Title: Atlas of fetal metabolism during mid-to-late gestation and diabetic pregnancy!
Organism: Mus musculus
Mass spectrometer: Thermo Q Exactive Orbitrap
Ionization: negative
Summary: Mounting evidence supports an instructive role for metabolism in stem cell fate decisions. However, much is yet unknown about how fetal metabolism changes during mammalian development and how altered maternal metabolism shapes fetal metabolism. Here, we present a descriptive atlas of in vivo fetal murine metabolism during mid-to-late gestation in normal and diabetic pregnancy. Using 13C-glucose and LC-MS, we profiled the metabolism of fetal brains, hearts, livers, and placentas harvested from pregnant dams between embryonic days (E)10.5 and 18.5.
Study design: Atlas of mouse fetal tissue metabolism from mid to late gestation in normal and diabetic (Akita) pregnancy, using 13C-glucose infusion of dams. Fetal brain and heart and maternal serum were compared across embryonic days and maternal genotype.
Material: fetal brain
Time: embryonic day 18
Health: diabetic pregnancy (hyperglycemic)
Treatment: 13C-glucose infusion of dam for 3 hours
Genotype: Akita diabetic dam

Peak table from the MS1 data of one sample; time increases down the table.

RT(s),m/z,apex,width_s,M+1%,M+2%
1026,677.644,2.0e4,35,-,-
1026,118.942,1.9e4,27,-,-
1026,782.603,1.9e4,31,-,-
1026,742.650,1.9e4,49,-,-
1026,240.863,1.8e4,17,-,-
1029,116.955,1.7e5,21,-,-
1029,160.925,1.1e5,38,-,-
1029,72.962,1.1e5,17,-,-
1029,194.948,9.1e4,35,-,-
1029,116.976,9.0e4,27,-,-
1029,596.667,8.6e4,49,-,-
1029,160.892,7.6e4,20,-,-
1029,116.964,7.5e4,31,-,-
1029,72.951,7.3e4,20,-,-
1029,198.875,7.2e4,21,-,-
1029,574.684,6.2e4,20,-,-
1029,159.005,6.1e4,34,-,-
1029,72.971,5.7e4,20,-,-
1029,236.819,5.4e4,17,-,-
1029,154.893,5.4e4,27,-,-
1029,198.828,5.0e4,17,-,-
1029,376.809,4.1e4,27,-,-
1029,182.997,4.0e4,69,-,-
1029,522.753,3.8e4,52,-,-
1029,660.665,3.4e4,52,-,-
1029,614.638,3.3e4,17,-,-
1029,638.683,3.2e4,21,-,-
1029,698.620,3.1e4,20,-,-
1029,517.718,2.9e4,42,-,-
1029,160.934,2.9e4,28,-,-
1029,220.927,2.6e4,38,-,-
1029,95.974,2.5e4,31,-,-
1029,179.929,2.4e4,21,-,-
1029,139.956,2.3e4,35,-,-
1029,362.859,2.3e4,24,-,-
1029,106.993,2.2e4,21,-,-
1029,720.667,2.1e4,52,-,-
1029,118.991,2.1e4,24,-,-
1029,160.961,2.1e4,28,-,-
1029,95.960,2.0e4,31,-,-
1029,756.559,1.9e4,31,-,-
1029,552.677,1.9e4,38,-,-
1033,116.973,2.4e5,28,-,-
1033,116.962,9.5e4,38,-,-
1033,182.938,9.3e4,27,-,-
1033,116.967,8.2e4,35,-,-
1033,160.972,7.9e4,28,-,-
1033,570.701,2.7e4,38,-,-
1033,734.578,2.5e4,45,-,-
1033,802.586,2.3e4,35,-,-
1036,618.649,4.9e4,49,-,-
1036,116.976,4.3e4,17,-,-
1036,508.732,3.6e4,28,-,-
1036,702.631,3.3e4,38,-,-
1036,184.987,3.2e4,76,-,-
1036,718.604,3.2e4,49,-,-
1036,182.980,2.6e4,62,-,-
1036,622.709,2.5e4,31,-,-
1036,500.746,2.4e4,38,-,-
1036,489.755,2.1e4,24,-,-
1036,550.723,2.1e4,38,-,-
1036,139.930,1.8e4,35,-,-
1040,161.004,5.6e4,11,-,-
1040,72.985,5.2e4,11,-,-
1040,101.012,2.5e4,11,-,-
1040,619.679,2.4e4,41,-,-
1040,644.691,2.3e4,21,-,-
1040,686.655,1.9e4,35,-,-
1040,538.700,1.3e4,28,-,-
1043,105.935,2.4e4,49,-,-
1043,626.719,1.8e4,18,-,-
1043,526.762,1.7e4,28,-,-
1043,824.564,1.3e4,28,-,-
1047,182.898,1.0e5,59,-,-
1047,184.893,3.2e4,149,-,-
1047,548.744,2.6e4,21,-,-
1047,504.755,1.9e4,21,-,-
1047,724.612,1.7e4,14,-,-
1050,94.955,2.2e4,73,-,-
1057,576.704,1.4e4,21,-,-
1057,518.735,1.3e4,28,-,-
1061,183.030,7.9e4,38,-,-
1061,185.029,2.3e4,42,-,-
1061,539.732,1.5e4,25,-,-
1061,117.953,1.4e4,31,-,-
1061,184.968,1.4e4,21,-,-
1064,182.956,6.0e4,117,-,-
1064,314.851,3.0e4,31,-,-
1064,340.829,3.0e4,35,-,-
1064,370.805,2.1e4,31,-,-
1064,125.959,1.8e4,35,-,-
1064,470.761,1.6e4,28,-,-
1064,514.709,1.5e4,17,-,-
1068,238.884,2.3e4,31,-,-
1068,396.796,2.0e4,31,-,-
1071,294.851,2.2e4,31,-,-
1071,336.808,2.1e4,38,-,-
1071,380.822,2.0e4,42,-,-
1071,392.774,1.9e4,28,-,-
1071,498.736,1.7e4,38,-,-
1071,190.891,1.5e4,35,-,-
1071,496.754,1.5e4,21,-,-
1075,182.955,6.4e4,296,-,-
1075,254.862,6.1e4,35,-,-
1075,376.799,2.8e4,31,-,-
1075,182.997,2.3e4,88,-,-
1075,324.856,2.2e4,24,-,-
1075,354.830,1.7e4,31,-,-
1075,328.849,1.4e4,28,-,-
1075,272.837,1.3e4,31,-,-
1075,256.896,1.3e4,31,-,-
1075,270.848,1.3e4,28,-,-
1075,474.775,1.3e4,14,-,-
1078,278.877,3.7e4,28,-,-
1078,298.876,3.2e4,73,-,-
1078,320.834,2.5e4,31,-,-
1078,426.795,1.8e4,28,-,-
1078,442.769,1.8e4,42,-,-
1078,266.892,1.7e4,20,-,-
1078,364.848,1.6e4,32,-,-
1078,365.966,1.4e4,38,-,-
1081,210.925,6.0e4,38,-,-
1081,216.930,5.4e4,32,-,-
1081,360.825,3.0e4,31,-,-
1081,448.789,2.9e4,25,-,-
1081,174.917,1.5e4,82,-,-
1081,256.863,1.5e4,21,-,-
1081,192.915,1.4e4,42,-,-
1085,270.893,6.1e4,46,-,-
1085,366.844,3.3e4,32,-,-
1085,222.910,3.2e4,25,-,-
1085,282.903,2.7e4,35,-,-
1085,330.859,2.6e4,42,-,-
1085,304.860,2.3e4,53,-,-
1085,250.918,2.0e4,42,-,-
1085,352.841,1.8e4,46,-,-
1085,178.902,1.6e4,170,-,-
1085,338.844,1.4e4,25,-,-
1085,386.826,1.4e4,25,-,-
1085,240.921,1.3e4,49,-,-
1088,244.905,1.3e5,49,-,-
1088,238.889,7.0e4,42,-,-
1088,344.851,3.0e4,46,-,-
1088,432.815,1.7e4,28,-,-
1088,327.984,1.6e4,46,-,-
1088,240.889,1.5e4,49,-,-
1088,182.977,1.4e4,70,-,-
1088,287.992,1.3e4,42,-,-
1088,292.874,1.3e4,46,-,-
1092,310.877,5.5e4,53,-,-
1092,288.895,3.5e4,295,-,-
1092,370.852,3.2e4,50,-,-
1092,392.834,2.2e4,35,-,-
1092,410.822,1.6e4,42,-,-
1092,322.871,1.6e4,53,-,-
1092,430.818,1.3e4,64,-,-
1096,350.870,2.5e4,39,-,-
1099,94.970,1.9e4,28,-,-
1106,182.936,8.6e4,53,-,-
1106,154.946,3.4e4,71,-,-
1106,94.969,1.8e4,148,-,-
1110,224.915,1.6e4,110,-,-
1113,166.956,7.6e4,305,-,-
1113,206.949,7.0e4,305,-,-
1113,320.890,1.6e4,243,-,-
1113,342.872,1.3e4,187,-,-
1113,106.040,1.2e4,42,-,-
1117,140.977,8.8e4,305,-,-
1117,200.957,5.7e4,281,-,-
1117,325.184,1.5e4,212,-,-
1120,188.938,1.7e5,305,-,-
1120,162.959,3.6e4,180,-,-
1120,294.903,3.4e4,173,-,-
1120,158.943,2.4e4,243,-,-
1124,118.008,1.5e4,309,-,-
1128,184.967,1.1e5,330,-,-
1128,228.932,9.8e4,219,-,-
1128,234.944,3.2e4,274,-,-
1131,206.937,1.6e4,284,-,-
1138,376.860,3.5e4,264,-,-
1138,266.929,2.1e4,264,-,-
1142,182.938,8.2e4,43,-,-
1142,184.934,2.6e4,61,-,-
1145,182.897,7.7e4,57,-,-
1145,336.867,3.3e4,308,-,-
1145,288.886,1.7e4,240,-,-
1145,78.958,1.5e4,353,-,-
1145,316.892,1.3e4,243,-,-
1149,182.991,8.4e4,50,-,-
1149,184.988,2.8e4,61,-,-
1149,178.975,2.8e4,281,-,-
1149,94.989,1.9e4,68,-,-
1149,181.958,1.3e4,274,-,-
1149,300.916,1.3e4,173,-,-
1153,294.911,3.9e4,281,-,-
1153,95.004,2.2e4,96,-,-
1153,118.950,1.9e4,275,-,-
1153,172.976,1.5e4,260,-,-
1156,354.878,6.2e4,294,-,-
1156,300.904,1.6e4,281,-,-
